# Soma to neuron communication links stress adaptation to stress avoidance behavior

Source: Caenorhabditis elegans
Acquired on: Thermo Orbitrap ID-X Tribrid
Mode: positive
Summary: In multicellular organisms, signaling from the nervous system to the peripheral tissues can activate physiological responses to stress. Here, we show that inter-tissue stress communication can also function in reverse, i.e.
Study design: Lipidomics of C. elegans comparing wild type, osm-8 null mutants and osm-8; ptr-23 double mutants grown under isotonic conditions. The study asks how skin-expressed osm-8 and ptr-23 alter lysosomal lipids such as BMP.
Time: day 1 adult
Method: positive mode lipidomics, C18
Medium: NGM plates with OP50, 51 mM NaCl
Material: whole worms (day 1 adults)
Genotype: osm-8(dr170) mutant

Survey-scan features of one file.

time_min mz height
16.68 664.5849 5.0e5
16.68 809.6503 2.3e5
16.68 687.6609 2.0e5
16.68 350.2536 1.0e5
16.70 786.6003 6.7e5
16.70 674.5715 3.4e5
16.70 846.6569 1.3e5
16.73 565.5664 8.1e5
16.73 776.5794 7.2e5
16.73 804.6110 5.7e5
16.73 1024.7322 5.6e5
16.73 610.6242 5.5e5
16.73 781.5348 1.6e5
16.73 782.5665 1.6e5
16.75 746.6055 1.0e6
16.75 540.5347 8.5e5
16.75 849.7049 4.8e5
16.75 817.6078 2.8e5
16.75 822.6419 2.4e5
16.75 623.6195 2.2e5
16.75 782.6494 2.2e5
16.75 452.2488 1.7e5
16.75 842.6627 1.6e5
16.75 422.2384 1.1e5
16.75 589.5186 1.1e5
16.78 706.5743 4.8e5
16.78 845.7178 1.4e5
16.80 1492.1668 7.2e5
16.80 833.7101 3.1e5
16.80 1462.1562 1.9e5
16.80 1486.1539 1.7e5
16.80 591.5702 1.6e5
16.80 255.1228 1.5e5
16.80 777.6491 1.3e5
16.83 790.6304 7.5e5
16.83 548.5036 6.2e5
16.83 732.5551 1.7e5
16.83 652.5507 1.4e5
16.83 817.7294 1.0e5
16.85 839.6605 4.4e5
16.85 301.1645 1.5e5
16.88 798.6007 2.1e5
16.90 674.5716 3.4e5
16.90 745.6213 3.0e5
16.93 748.5846 2.0e5
16.95 650.5718 6.0e5
16.95 854.6679 3.9e5
16.95 655.5271 1.8e5
16.95 678.6030 1.5e5
16.98 624.5925 3.2e5
16.98 740.5565 9.8e4
17.01 780.5876 2.9e5
17.01 824.6163 2.4e5
17.01 339.2892 1.7e5
17.01 295.1151 1.1e5
17.01 311.1462 1.1e5
17.03 643.5271 5.6e5
17.03 775.6318 3.9e5
17.03 666.6031 3.7e5
17.03 612.5561 3.3e5
17.03 617.5113 2.0e5
17.03 997.7427 1.5e5
17.03 341.1569 1.3e5
17.03 329.1569 1.3e5
17.06 450.4304 4.6e5
17.06 800.6166 1.2e5
17.11 662.5717 6.3e5
17.11 770.6061 1.1e5
17.11 603.5340 9.7e4
17.13 796.5823 2.6e5
17.16 789.6838 3.1e5
17.16 576.5710 2.9e5
17.16 616.5639 1.8e5
17.16 725.3960 1.7e5
17.16 922.7702 1.1e5
17.16 400.2329 1.1e5
17.18 766.5712 4.0e5
17.18 812.6158 2.9e5
17.18 1368.1749 2.7e5
17.18 417.2593 1.1e5
17.21 711.6969 6.3e5
17.21 682.6449 6.1e5
17.21 1248.1773 5.8e5
17.21 842.6626 4.7e5
17.21 1270.1593 4.5e5
17.21 725.7125 2.7e5
17.21 804.6472 2.6e5
17.21 419.2387 1.1e5
17.23 686.5925 9.5e5
17.23 783.6814 6.4e5
17.23 812.7333 5.6e5
17.23 768.6704 3.9e5
17.23 651.5555 3.4e5
17.23 466.3008 2.0e5
17.23 826.7491 2.0e5
17.23 664.5871 1.7e5
17.23 712.6083 1.3e5
17.26 714.6241 4.1e5
17.26 669.5661 3.9e5
17.26 691.5479 3.7e5
